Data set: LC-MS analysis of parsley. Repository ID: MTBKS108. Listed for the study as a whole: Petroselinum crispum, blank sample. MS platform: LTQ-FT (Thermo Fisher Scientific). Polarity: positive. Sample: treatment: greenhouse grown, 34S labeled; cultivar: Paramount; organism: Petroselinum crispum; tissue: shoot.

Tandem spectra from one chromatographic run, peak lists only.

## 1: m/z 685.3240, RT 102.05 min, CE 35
237.140 | 25 / 271.147 | 18 / 279.193 | 28 / 349.079 | 60 / 375.191 | 20 / 407.093 | 18 / 437.112 | 26 / 462.444 | 53 / 472.397 | 42 / 475.430 | 31 / 523.441 | 100 / 565.086 | 41 / 586.486 | 20 / 597.942 | 18 / 608.446 | 20 / 609.769 | 18 / 611.163 | 29 / 636.287 | 21 / 650.298 | 21 / 653.584 | 21 / 668.564 | 77 / 669.535 | 38

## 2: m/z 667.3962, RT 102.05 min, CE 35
191.058 | 51 / 208.006 | 53 / 209.090 | 59 / 218.943 | 58 / 219.960 | 64 / 220.972 | 65 / 222.105 | 53 / 234.901 | 100 / 236.010 | 45 / 236.932 | 45 / 251.225 | 58 / 252.103 | 47 / 253.025 | 98 / 262.932 | 57 / 264.087 | 80 / 264.966 | 91 / 266.147 | 48 / 278.953 | 48 / 296.346 | 47 / 322.816 | 59 / 323.891 | 68 / 324.976 | 64

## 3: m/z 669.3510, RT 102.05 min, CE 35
209.020 | 1 / 220.997 | 1 / 236.955 | 1 / 251.949 | 1 / 253.039 | 1 / 253.983 | 1 / 264.956 | 1 / 266.061 | 1 / 389.241 | 1 / 407.276 | 1 / 669.344 | 100

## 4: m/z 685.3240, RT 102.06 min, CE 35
255.296 | 13 / 327.071 | 18 / 345.399 | 12 / 385.341 | 25 / 399.367 | 21 / 441.398 | 15 / 463.422 | 17 / 473.230 | 26 / 477.059 | 38 / 481.271 | 12 / 497.427 | 26 / 518.890 | 24 / 535.103 | 20 / 536.591 | 20 / 571.473 | 12 / 595.541 | 23 / 611.584 | 27 / 626.548 | 22 / 629.592 | 26 / 643.583 | 12 / 655.594 | 28 / 669.181 | 100

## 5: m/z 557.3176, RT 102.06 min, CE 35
191.166 | 17 / 253.316 | 25 / 366.344 | 100 / 371.190 | 18 / 383.168 | 23 / 405.232 | 30 / 425.438 | 35 / 443.220 | 29 / 459.703 | 16 / 465.529 | 17 / 470.283 | 20 / 471.217 | 31 / 475.680 | 41 / 489.383 | 16 / 498.223 | 29 / 507.169 | 20 / 513.461 | 22 / 525.044 | 46 / 529.260 | 29 / 538.416 | 71 / 539.303 | 39 / 540.573 | 18

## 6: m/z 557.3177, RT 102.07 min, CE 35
209.260 | 17 / 235.159 | 34 / 280.921 | 30 / 310.873 | 20 / 325.307 | 18 / 333.144 | 18 / 344.406 | 21 / 353.337 | 30 / 360.332 | 20 / 365.375 | 18 / 366.298 | 25 / 373.406 | 35 / 383.374 | 61 / 387.690 | 25 / 395.441 | 21 / 411.382 | 19 / 499.299 | 38 / 509.697 | 16 / 511.423 | 16 / 525.242 | 57 / 538.421 | 30 / 539.392 | 100

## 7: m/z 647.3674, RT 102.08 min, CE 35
364.265 | 11 / 367.219 | 10 / 369.364 | 20 / 416.225 | 18 / 423.339 | 13 / 429.867 | 15 / 479.174 | 34 / 535.581 | 19 / 591.337 | 100 / 601.331 | 13

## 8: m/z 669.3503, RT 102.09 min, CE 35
407.367 | 100

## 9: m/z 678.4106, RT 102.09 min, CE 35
190.997 | 11 / 207.118 | 53 / 218.908 | 59 / 221.184 | 57 / 235.135 | 33 / 236.960 | 6 / 251.032 | 100 / 263.117 | 61 / 265.006 | 17 / 278.895 | 16 / 289.297 | 7 / 294.796 | 13 / 306.995 | 26 / 308.946 | 14 / 323.127 | 13 / 367.078 | 13 / 463.880 | 8 / 484.351 | 7 / 556.911 | 11 / 619.448 | 7 / 659.531 | 9 / 660.663 | 9

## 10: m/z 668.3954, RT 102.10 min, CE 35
190.948 | 34 / 191.968 | 26 / 209.236 | 48 / 220.024 | 44 / 221.069 | 68 / 222.048 | 67 / 223.077 | 49 / 234.967 | 77 / 235.994 | 58 / 236.857 | 33 / 251.209 | 52 / 252.093 | 40 / 252.994 | 96 / 253.995 | 42 / 262.984 | 26 / 264.159 | 42 / 265.046 | 100 / 266.099 | 57 / 280.971 | 45 / 323.008 | 38 / 324.041 | 59 / 324.945 | 45

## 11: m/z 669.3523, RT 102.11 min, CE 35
407.341 | 100

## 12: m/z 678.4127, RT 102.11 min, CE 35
191.029 | 21 / 206.932 | 47 / 219.041 | 45 / 221.091 | 68 / 234.964 | 43 / 237.085 | 4 / 251.106 | 80 / 263.050 | 100 / 264.974 | 20 / 278.988 | 24 / 295.056 | 18 / 307.056 | 12 / 313.304 | 4 / 322.959 | 15 / 366.885 | 7 / 403.280 | 6 / 443.236 | 4 / 603.339 | 4 / 617.894 | 4 / 646.503 | 4 / 659.464 | 9 / 660.375 | 10

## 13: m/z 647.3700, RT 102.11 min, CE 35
289.028 | 24 / 323.237 | 19 / 366.826 | 22 / 479.301 | 64 / 501.487 | 14 / 517.156 | 33 / 535.456 | 27 / 573.211 | 16 / 585.785 | 9 / 588.591 | 23 / 591.225 | 100 / 629.567 | 16 / 630.989 | 19

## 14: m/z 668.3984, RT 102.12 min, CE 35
191.077 | 62 / 193.059 | 48 / 206.943 | 39 / 208.967 | 65 / 220.898 | 65 / 222.035 | 49 / 223.032 | 41 / 234.893 | 61 / 235.874 | 59 / 237.018 | 82 / 250.966 | 35 / 252.020 | 47 / 253.077 | 100 / 265.123 | 54 / 266.053 | 36 / 266.995 | 33 / 279.021 | 60 / 308.958 | 34 / 323.024 | 50 / 324.006 | 63 / 407.265 | 62 / 559.750 | 52

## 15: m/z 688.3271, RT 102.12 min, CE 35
223.193 | 15 / 333.098 | 12 / 378.738 | 14 / 397.453 | 36 / 421.349 | 34 / 427.651 | 6 / 481.425 | 25 / 525.451 | 8 / 553.541 | 8 / 581.451 | 19 / 585.490 | 9 / 595.566 | 26 / 599.231 | 10 / 627.545 | 16 / 629.447 | 22 / 630.694 | 11 / 643.765 | 28 / 651.703 | 11 / 655.295 | 8 / 669.574 | 100

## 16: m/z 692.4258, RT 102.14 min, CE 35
206.906 | 50 / 219.010 | 61 / 221.086 | 53 / 234.918 | 42 / 236.998 | 14 / 250.934 | 72 / 263.038 | 98 / 279.115 | 16 / 281.315 | 11 / 294.953 | 42 / 305.174 | 12 / 337.171 | 15 / 367.030 | 12 / 423.465 | 14 / 521.596 | 12 / 560.168 | 11 / 626.499 | 11 / 633.344 | 12 / 645.528 | 12 / 664.908 | 15 / 673.540 | 100 / 674.704 | 21

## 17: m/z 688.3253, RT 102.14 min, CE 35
416.276 | 17 / 417.483 | 51 / 463.140 | 42 / 471.366 | 18 / 482.456 | 24 / 485.255 | 28 / 487.387 | 24 / 535.485 | 25 / 543.577 | 29 / 581.461 | 13 / 583.662 | 14 / 595.463 | 23 / 596.312 | 35 / 629.420 | 100 / 630.120 | 21 / 669.574 | 22 / 670.189 | 9

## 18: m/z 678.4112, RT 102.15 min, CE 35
191.100 | 17 / 207.000 | 68 / 219.038 | 52 / 219.919 | 12 / 221.105 | 76 / 222.135 | 17 / 234.902 | 60 / 238.261 | 8 / 251.033 | 96 / 252.068 | 24 / 263.016 | 83 / 263.972 | 16 / 278.973 | 28 / 294.943 | 34 / 307.018 | 24 / 323.082 | 24 / 338.929 | 9 / 365.179 | 10 / 367.153 | 12 / 605.426 | 25 / 623.397 | 9 / 661.352 | 100

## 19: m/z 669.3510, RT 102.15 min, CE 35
209.048 | 20 / 253.918 | 22 / 266.316 | 29 / 267.184 | 17 / 320.143 | 16 / 340.992 | 20 / 345.260 | 13 / 407.493 | 100 / 441.433 | 20 / 464.321 | 17 / 507.485 | 24 / 524.303 | 21 / 565.447 | 24 / 566.992 | 24 / 568.317 | 38 / 571.384 | 12 / 579.068 | 14 / 612.107 | 15 / 613.575 | 71 / 635.148 | 25 / 639.533 | 16 / 640.406 | 12

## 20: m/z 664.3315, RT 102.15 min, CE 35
191.020 | 43 / 207.083 | 55 / 219.093 | 58 / 221.061 | 26 / 234.943 | 73 / 237.040 | 10 / 251.088 | 88 / 263.074 | 100 / 264.940 | 15 / 279.065 | 23 / 295.045 | 31 / 307.065 | 16 / 323.053 | 41 / 351.047 | 14 / 365.034 | 7 / 367.046 | 31 / 385.115 | 5 / 551.269 | 23 / 552.311 | 4 / 556.813 | 25 / 607.247 | 38 / 608.290 | 11

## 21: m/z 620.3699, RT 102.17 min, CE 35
175.090 | 36 / 207.065 | 92 / 219.125 | 19 / 235.119 | 100 / 250.939 | 69 / 263.242 | 32 / 295.242 | 33 / 394.367 | 21 / 513.221 | 14 / 519.275 | 21 / 522.609 | 17 / 524.420 | 13 / 602.208 | 42

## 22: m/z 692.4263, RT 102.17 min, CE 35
207.045 | 86 / 211.254 | 19 / 219.014 | 52 / 221.113 | 75 / 234.968 | 78 / 251.171 | 100 / 263.158 | 54 / 278.789 | 18 / 295.085 | 34 / 322.895 | 52 / 369.123 | 15 / 385.079 | 21 / 437.222 | 15 / 487.688 | 21 / 499.373 | 17 / 529.288 | 36 / 531.375 | 16 / 583.775 | 16 / 631.109 | 19 / 631.852 | 30 / 673.533 | 59 / 674.516 | 41

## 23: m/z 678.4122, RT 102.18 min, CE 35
191.000 | 13 / 202.950 | 5 / 207.212 | 16 / 219.006 | 20 / 219.964 | 8 / 221.137 | 24 / 222.050 | 7 / 235.005 | 22 / 250.987 | 34 / 252.091 | 7 / 263.130 | 29 / 294.916 | 8 / 307.174 | 5 / 309.044 | 11 / 323.110 | 9 / 551.539 | 8 / 565.395 | 5 / 605.321 | 13 / 623.396 | 5 / 647.311 | 10 / 660.897 | 19 / 661.512 | 100

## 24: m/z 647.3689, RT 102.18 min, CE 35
261.209 | 30 / 280.001 | 34 / 423.042 | 29 / 424.028 | 34 / 479.434 | 13 / 480.438 | 43 / 533.393 | 12 / 547.040 | 16 / 588.468 | 24 / 589.440 | 41 / 591.147 | 17 / 592.563 | 15 / 612.348 | 12 / 630.496 | 24 / 632.093 | 35 / 647.375 | 100

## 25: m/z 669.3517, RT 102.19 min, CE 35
279.240 | 23 / 281.325 | 29 / 329.122 | 25 / 363.426 | 37 / 367.206 | 23 / 405.264 | 36 / 407.321 | 78 / 408.297 | 65 / 521.194 | 24 / 523.339 | 41 / 525.376 | 47 / 561.089 | 29 / 567.978 | 22 / 579.387 | 30 / 583.321 | 25 / 607.518 | 31 / 611.630 | 54 / 613.437 | 78 / 637.540 | 24 / 638.407 | 39 / 652.766 | 31 / 653.626 | 100

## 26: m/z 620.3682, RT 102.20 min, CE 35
177.057 | 6 / 191.052 | 39 / 203.000 | 4 / 207.048 | 59 / 218.969 | 47 / 221.121 | 17 / 233.033 | 3 / 234.961 | 38 / 236.961 | 3 / 250.988 | 100 / 263.143 | 56 / 264.896 | 4 / 278.932 | 28 / 294.981 | 16 / 306.980 | 11 / 321.128 | 3 / 322.940 | 33 / 339.084 | 4 / 350.876 | 15 / 412.897 | 5 / 512.430 | 3 / 513.036 | 13

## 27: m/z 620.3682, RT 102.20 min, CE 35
191.056 | 52 / 191.926 | 22 / 206.955 | 60 / 208.115 | 37 / 218.903 | 35 / 220.025 | 29 / 221.050 | 15 / 234.949 | 41 / 236.042 | 25 / 251.074 | 100 / 252.157 | 69 / 263.033 | 54 / 264.098 | 64 / 278.801 | 21 / 279.988 | 16 / 295.070 | 14 / 295.976 | 15 / 322.785 | 14 / 323.938 | 14 / 351.962 | 16 / 513.831 | 26 / 603.483 | 17

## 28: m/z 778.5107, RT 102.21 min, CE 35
325.231 | 50 / 353.316 | 46 / 445.793 | 63 / 505.588 | 70 / 520.840 | 88 / 524.295 | 41 / 556.863 | 42 / 559.493 | 47 / 561.342 | 86 / 604.476 | 45 / 614.727 | 51 / 621.319 | 59 / 633.262 | 71 / 646.698 | 63 / 648.304 | 100 / 663.497 | 45 / 676.402 | 71 / 690.285 | 82 / 750.741 | 77 / 759.518 | 76 / 760.496 | 52 / 761.783 | 45

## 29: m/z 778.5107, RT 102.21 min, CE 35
259.217 | 25 / 267.131 | 10 / 269.308 | 24 / 315.183 | 9 / 369.178 | 10 / 385.360 | 17 / 386.313 | 9 / 414.106 | 9 / 465.353 | 17 / 592.454 | 14 / 594.523 | 10 / 600.365 | 11 / 613.873 | 11 / 616.711 | 34 / 618.422 | 100 / 632.627 | 14 / 681.548 | 11 / 720.524 | 50 / 729.860 | 10 / 744.898 | 18 / 746.563 | 19 / 762.613 | 30

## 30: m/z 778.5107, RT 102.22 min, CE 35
347.422 | 63 / 449.102 | 33 / 451.172 | 37 / 463.317 | 28 / 543.451 | 38 / 557.503 | 61 / 565.292 | 30 / 591.495 | 53 / 595.458 | 41 / 607.340 | 63 / 615.598 | 33 / 621.471 | 55 / 645.308 | 31 / 665.601 | 79 / 667.499 | 100 / 705.439 | 47 / 716.456 | 34 / 719.605 | 80 / 720.500 | 35 / 734.469 | 35 / 743.864 | 42 / 761.339 | 72

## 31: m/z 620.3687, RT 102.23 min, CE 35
191.035 | 47 / 192.114 | 15 / 206.989 | 58 / 208.073 | 25 / 219.015 | 26 / 220.111 | 22 / 221.181 | 14 / 234.891 | 44 / 235.927 | 16 / 251.050 | 100 / 252.153 | 56 / 262.925 | 47 / 264.082 | 39 / 278.955 | 26 / 294.929 | 15 / 306.911 | 15 / 307.926 | 10 / 323.007 | 18 / 324.045 | 10 / 350.769 | 12 / 351.734 | 10 / 513.838 | 20

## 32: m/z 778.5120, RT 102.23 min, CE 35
264.969 | 33 / 320.383 | 38 / 376.251 | 43 / 449.151 | 65 / 479.983 | 53 / 501.348 | 76 / 531.325 | 36 / 548.192 | 44 / 551.436 | 46 / 588.393 | 54 / 590.622 | 46 / 604.055 | 41 / 608.620 | 34 / 648.433 | 100 / 652.251 | 40 / 663.626 | 58 / 704.732 | 83 / 718.681 | 97 / 719.307 | 47 / 735.140 | 81 / 744.313 | 61 / 760.667 | 66

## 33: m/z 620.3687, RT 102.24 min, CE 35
190.983 | 76 / 192.033 | 35 / 193.197 | 27 / 207.141 | 58 / 208.022 | 45 / 209.030 | 68 / 219.018 | 53 / 220.175 | 50 / 221.070 | 46 / 223.103 | 30 / 234.957 | 74 / 235.970 | 28 / 237.052 | 32 / 251.035 | 100 / 252.132 | 72 / 253.029 | 79 / 262.984 | 53 / 263.938 | 41 / 265.130 | 67 / 279.032 | 50 / 296.194 | 27 / 322.993 | 40

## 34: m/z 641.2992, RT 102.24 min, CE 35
254.143 | 11 / 305.114 | 18 / 377.191 | 10 / 390.822 | 12 / 393.212 | 22 / 408.737 | 11 / 481.323 | 8 / 491.381 | 14 / 497.258 | 9 / 533.545 | 10 / 540.243 | 14 / 549.034 | 26 / 554.263 | 18 / 563.355 | 8 / 577.283 | 8 / 580.460 | 17 / 582.221 | 8 / 583.444 | 25 / 592.523 | 20 / 604.919 | 9 / 622.529 | 21 / 623.385 | 100

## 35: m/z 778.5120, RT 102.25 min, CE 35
323.147 | 21 / 381.220 | 24 / 397.290 | 27 / 447.345 | 26 / 477.329 | 20 / 495.310 | 39 / 501.349 | 21 / 521.475 | 27 / 535.290 | 37 / 547.236 | 27 / 591.270 | 24 / 606.298 | 23 / 647.524 | 30 / 649.253 | 34 / 659.332 | 23 / 664.704 | 23 / 667.215 | 22 / 687.297 | 23 / 717.872 | 23 / 719.533 | 83 / 721.299 | 19 / 761.440 | 100

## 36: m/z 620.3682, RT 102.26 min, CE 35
190.991 | 59 / 193.044 | 20 / 206.935 | 44 / 208.168 | 32 / 209.069 | 47 / 219.099 | 40 / 221.044 | 45 / 234.993 | 54 / 235.990 | 21 / 236.979 | 21 / 251.075 | 85 / 252.059 | 57 / 253.078 | 100 / 262.986 | 52 / 264.011 | 36 / 265.033 | 50 / 278.920 | 31 / 295.173 | 16 / 323.001 | 25 / 323.954 | 16 / 325.008 | 18 / 515.014 | 18

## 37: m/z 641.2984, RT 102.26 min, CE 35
239.275 | 24 / 283.271 | 100 / 371.140 | 20 / 383.331 | 12 / 398.275 | 11 / 407.866 | 19 / 425.277 | 12 / 433.399 | 11 / 476.422 | 16 / 483.396 | 11 / 512.445 | 24 / 517.361 | 26 / 542.635 | 12 / 560.481 | 12 / 574.185 | 26 / 577.325 | 19 / 581.341 | 39 / 582.671 | 29 / 604.858 | 15 / 622.380 | 69 / 623.242 | 42 / 624.635 | 48

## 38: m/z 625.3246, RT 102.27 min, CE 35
209.070 | 1 / 210.090 | 1 / 221.051 | 2 / 222.949 | 2 / 236.940 | 1 / 251.117 | 1 / 252.106 | 1 / 253.057 | 3 / 253.994 | 1 / 255.092 | 1 / 265.022 | 1 / 291.141 | 1 / 318.991 | 1 / 325.107 | 1 / 363.244 | 3 / 373.137 | 4 / 391.230 | 1 / 565.419 | 3 / 567.329 | 2 / 581.366 | 1 / 607.470 | 1 / 625.334 | 100

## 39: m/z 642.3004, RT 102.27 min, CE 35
216.270 | 26 / 257.865 | 16 / 389.109 | 14 / 389.953 | 26 / 439.319 | 26 / 444.123 | 39 / 453.238 | 16 / 505.480 | 40 / 523.413 | 45 / 533.482 | 33 / 539.381 | 34 / 540.545 | 32 / 549.602 | 19 / 600.589 | 21 / 613.494 | 70 / 623.831 | 100 / 624.493 | 14

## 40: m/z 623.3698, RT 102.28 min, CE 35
190.975 | 55 / 192.010 | 29 / 193.026 | 28 / 207.022 | 33 / 208.112 | 36 / 209.025 | 51 / 218.956 | 27 / 220.134 | 26 / 221.054 | 39 / 234.937 | 49 / 235.980 | 34 / 237.089 | 31 / 250.951 | 43 / 252.043 | 54 / 253.030 | 100 / 253.997 | 48 / 262.976 | 34 / 263.953 | 36 / 265.057 | 66 / 266.006 | 34 / 278.952 | 28 / 563.387 | 35

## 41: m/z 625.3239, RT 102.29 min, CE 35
191.060 | 20 / 193.089 | 13 / 209.075 | 49 / 211.229 | 17 / 236.134 | 12 / 253.161 | 27 / 254.157 | 56 / 265.298 | 22 / 281.270 | 13 / 291.300 | 36 / 319.059 | 23 / 324.003 | 12 / 345.222 | 15 / 363.169 | 100 / 373.295 | 70 / 479.233 | 15 / 516.168 | 14 / 519.448 | 12 / 564.384 | 18 / 565.385 | 52 / 593.240 | 30 / 607.356 | 22

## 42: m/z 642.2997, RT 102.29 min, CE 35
221.005 | 27 / 389.893 | 27 / 425.510 | 22 / 478.342 | 43 / 581.398 | 21 / 582.351 | 97 / 584.468 | 20 / 592.381 | 23 / 606.412 | 44 / 613.577 | 46 / 623.725 | 100 / 624.991 | 25

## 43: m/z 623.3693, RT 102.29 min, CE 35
190.963 | 43 / 191.971 | 34 / 193.092 | 26 / 207.180 | 35 / 208.095 | 29 / 208.974 | 58 / 210.085 | 28 / 218.928 | 26 / 221.004 | 38 / 235.017 | 52 / 235.997 | 33 / 237.018 | 30 / 251.011 | 46 / 252.080 | 67 / 252.999 | 100 / 253.903 | 51 / 262.985 | 39 / 264.009 | 36 / 265.081 | 55 / 266.080 | 41 / 515.844 | 32 / 563.413 | 27

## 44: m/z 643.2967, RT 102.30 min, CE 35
180.930 | 3 / 226.737 | 3 / 241.221 | 7 / 286.816 | 3 / 321.305 | 5 / 335.386 | 100 / 399.364 | 5 / 468.677 | 4 / 471.747 | 6 / 473.400 | 10 / 484.470 | 5 / 487.471 | 4 / 505.478 | 3 / 565.107 | 4 / 569.719 | 4 / 571.678 | 3 / 582.145 | 5 / 583.644 | 3 / 586.989 | 4 / 595.808 | 3 / 624.719 | 3 / 625.455 | 5

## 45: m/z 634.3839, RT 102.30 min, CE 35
190.935 | 45 / 193.089 | 3 / 203.028 | 4 / 207.077 | 68 / 218.964 | 50 / 221.178 | 50 / 235.083 | 38 / 237.166 | 6 / 251.041 | 100 / 263.037 | 90 / 264.901 | 10 / 278.929 | 22 / 295.087 | 9 / 306.903 | 22 / 323.041 | 19 / 347.054 | 5 / 350.937 | 9 / 394.693 | 4 / 512.597 | 7 / 513.208 | 5 / 615.557 | 5 / 616.683 | 7

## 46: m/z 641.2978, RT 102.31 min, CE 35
207.150 | 10 / 283.185 | 5 / 335.253 | 100 / 350.209 | 11 / 403.096 | 17 / 484.947 | 6 / 585.637 | 9 / 625.095 | 28

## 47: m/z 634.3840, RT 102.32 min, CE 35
189.212 | 6 / 190.983 | 35 / 202.913 | 4 / 207.023 | 48 / 219.042 | 33 / 221.112 | 48 / 235.154 | 27 / 237.087 | 7 / 251.075 | 100 / 260.895 | 3 / 263.083 | 65 / 264.847 | 8 / 278.972 | 12 / 294.897 | 9 / 307.055 | 12 / 323.208 | 6 / 350.938 | 5 / 360.222 | 4 / 512.828 | 5 / 598.083 | 3 / 615.555 | 4 / 616.609 | 3

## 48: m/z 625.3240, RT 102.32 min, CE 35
291.299 | 34 / 363.187 | 49 / 373.130 | 100 / 374.297 | 26 / 391.266 | 28

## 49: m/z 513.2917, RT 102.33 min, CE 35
224.275 | 76 / 364.135 | 100 / 377.415 | 42 / 392.772 | 43 / 485.182 | 68 / 492.662 | 47 / 495.312 | 60

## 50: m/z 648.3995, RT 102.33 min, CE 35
191.020 | 43 / 207.004 | 62 / 219.130 | 46 / 221.093 | 46 / 251.142 | 80 / 260.960 | 24 / 262.967 | 100 / 279.128 | 33 / 291.248 | 21 / 294.798 | 48 / 307.344 | 20 / 323.069 | 25 / 423.466 | 35 / 474.404 | 17 / 493.549 | 24 / 507.407 | 26 / 512.116 | 25 / 583.795 | 23 / 586.353 | 35 / 592.289 | 20 / 608.622 | 18 / 616.540 | 20

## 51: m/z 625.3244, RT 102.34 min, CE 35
345.322 | 1 / 363.277 | 2 / 364.276 | 1 / 373.197 | 2 / 625.325 | 100

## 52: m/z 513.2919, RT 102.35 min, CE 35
186.224 | 29 / 375.060 | 32 / 391.663 | 44 / 393.294 | 41 / 439.043 | 47 / 495.676 | 100

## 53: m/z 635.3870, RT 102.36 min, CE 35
191.012 | 56 / 192.074 | 15 / 206.919 | 89 / 208.054 | 31 / 219.009 | 41 / 219.891 | 23 / 221.073 | 38 / 222.072 | 25 / 234.968 | 35 / 236.075 | 20 / 251.013 | 100 / 252.011 | 74 / 263.001 | 63 / 264.080 | 50 / 266.060 | 11 / 279.072 | 12 / 280.049 | 11 / 295.859 | 11 / 306.114 | 8 / 322.256 | 9 / 323.032 | 16 / 351.040 | 11

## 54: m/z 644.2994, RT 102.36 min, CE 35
286.801 | 24 / 312.834 | 15 / 337.407 | 100 / 359.160 | 24 / 363.290 | 29 / 403.442 | 43 / 434.072 | 61 / 501.329 | 32 / 509.761 | 90 / 521.469 | 28 / 523.028 | 27 / 546.574 | 29 / 568.595 | 21 / 582.774 | 46 / 597.633 | 32 / 599.807 | 23 / 625.218 | 16 / 626.464 | 54

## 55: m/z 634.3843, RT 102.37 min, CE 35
191.025 | 44 / 192.043 | 13 / 203.032 | 7 / 206.948 | 66 / 208.060 | 33 / 218.984 | 34 / 220.066 | 15 / 221.275 | 19 / 222.099 | 27 / 235.069 | 23 / 236.000 | 16 / 251.011 | 100 / 251.936 | 43 / 262.910 | 50 / 264.075 | 50 / 279.151 | 21 / 280.127 | 10 / 295.961 | 8 / 307.928 | 8 / 322.323 | 6 / 323.108 | 15 / 350.961 | 9

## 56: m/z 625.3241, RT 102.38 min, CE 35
191.955 | 6 / 222.859 | 14 / 254.003 | 11 / 275.101 | 9 / 299.320 | 9 / 317.343 | 10 / 363.358 | 63 / 364.316 | 16 / 373.088 | 15 / 374.251 | 100 / 388.290 | 7 / 390.918 | 6 / 392.039 | 28 / 415.240 | 7 / 425.730 | 8 / 469.405 | 8 / 524.502 | 14 / 525.491 | 20 / 569.168 | 14 / 583.416 | 8 / 595.356 | 6 / 609.310 | 10

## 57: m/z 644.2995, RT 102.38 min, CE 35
266.249 | 11 / 287.882 | 19 / 289.350 | 20 / 297.049 | 10 / 308.163 | 21 / 323.039 | 31 / 335.380 | 100 / 387.358 | 43 / 421.301 | 20 / 444.308 | 10 / 456.220 | 19 / 526.579 | 11 / 532.319 | 12 / 548.565 | 53 / 555.561 | 40 / 569.227 | 18 / 586.578 | 28 / 599.960 | 21 / 612.547 | 20 / 616.657 | 11 / 625.146 | 27 / 626.186 | 92

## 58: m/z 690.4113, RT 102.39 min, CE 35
393.320 | 70 / 433.315 | 56 / 436.418 | 57 / 483.202 | 39 / 494.237 | 70 / 506.235 | 59 / 531.626 | 33 / 532.291 | 65 / 535.195 | 44 / 557.493 | 28 / 559.643 | 100 / 560.743 | 47 / 578.249 | 60 / 584.530 | 33 / 589.466 | 47 / 599.008 | 30 / 601.525 | 59 / 631.490 | 62 / 632.355 | 79 / 660.684 | 45 / 671.743 | 83 / 672.550 | 81

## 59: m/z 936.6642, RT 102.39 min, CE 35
346.239 | 21 / 469.506 | 100 / 712.826 | 57 / 755.722 | 31 / 766.702 | 31 / 822.036 | 61 / 823.543 | 31 / 847.863 | 29 / 905.978 | 54 / 920.163 | 26

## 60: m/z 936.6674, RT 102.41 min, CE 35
320.048 | 19 / 565.542 | 88 / 629.403 | 100 / 659.642 | 37 / 681.409 | 24 / 683.515 | 41 / 687.636 | 67 / 776.974 | 31 / 891.763 | 59

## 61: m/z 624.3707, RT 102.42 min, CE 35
191.053 | 63 / 193.126 | 56 / 206.966 | 50 / 209.132 | 67 / 218.857 | 41 / 221.192 | 58 / 223.038 | 34 / 235.140 | 40 / 237.166 | 34 / 251.094 | 33 / 252.146 | 55 / 253.060 | 95 / 254.080 | 58 / 265.088 | 100 / 265.947 | 34 / 278.806 | 42 / 280.154 | 30 / 319.068 | 29 / 324.054 | 34 / 363.298 | 77 / 557.776 | 37 / 564.013 | 40

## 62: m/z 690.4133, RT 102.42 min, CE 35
236.000 | 15 / 320.350 | 15 / 335.117 | 32 / 389.980 | 18 / 401.386 | 13 / 405.315 | 18 / 460.503 | 15 / 503.263 | 12 / 507.983 | 22 / 531.876 | 15 / 572.391 | 14 / 575.844 | 21 / 588.450 | 15 / 601.493 | 33 / 602.290 | 21 / 611.496 | 14 / 627.557 | 34 / 633.695 | 13 / 645.828 | 12 / 658.143 | 41 / 671.541 | 32 / 672.464 | 100

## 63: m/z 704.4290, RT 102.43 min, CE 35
357.272 | 27 / 393.089 | 29 / 408.438 | 26 / 454.669 | 24 / 459.293 | 31 / 468.215 | 27 / 477.726 | 37 / 487.474 | 24 / 513.348 | 26 / 531.416 | 36 / 534.213 | 30 / 560.951 | 52 / 574.720 | 29 / 615.441 | 27 / 622.359 | 41 / 641.757 | 58 / 643.510 | 60 / 644.751 | 82 / 645.647 | 33 / 657.764 | 25 / 686.328 | 98 / 687.113 | 100
